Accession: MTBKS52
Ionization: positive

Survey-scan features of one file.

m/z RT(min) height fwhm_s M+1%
111.740 12.94 2.0e0 5 -
113.015 12.95 2.6e1 13 -
130.967 12.95 9.4e0 6 -
223.992 12.96 2.6e1 4 -
196.002 12.96 7.1e0 5 -
144.988 12.96 9.2e0 3 -
117.963 12.97 1.6e1 8 -
195.998 12.97 1.0e1 6 -
182.187 12.97 7.1e0 4 -
145.959 12.98 1.3e1 3 -
180.990 12.98 5.1e0 3 -
125.969 12.99 1.0e1 7 -
112.969 12.99 9.1e0 3 -
149.021 12.99 6.1e0 4 -
183.978 12.99 4.1e0 4 -
434.388 12.99 3.6e0 3 -
245.881 13.00 1.8e1 4 -
169.982 13.00 8.1e0 6 -
102.129 13.00 7.5e0 3 -
109.517 13.00 3.5e0 5 -
367.790 13.00 2.0e0 5 -
114.016 13.01 1.0e1 7 -
139.016 13.01 5.8e0 5 -
167.983 13.01 5.1e0 5 -
115.967 13.01 2.8e1 23 -
223.989 13.02 1.5e1 4 -
126.967 13.02 1.0e1 5 -
517.372 13.02 4.1e0 5 -
147.949 13.03 7.0e0 3 -
285.912 13.03 4.1e0 3 -
159.971 13.04 6.1e0 7 -
180.003 13.04 5.1e0 5 -
257.914 13.04 2.0e0 5 -
128.952 13.05 1.7e1 3 -
113.522 13.05 6.1e0 5 -
108.024 13.05 6.1e0 3 -
102.964 13.05 2.0e0 6 -
114.080 13.06 3.0e0 3 -
241.889 13.07 3.4e1 8 -
100.011 13.07 1.7e1 10 -
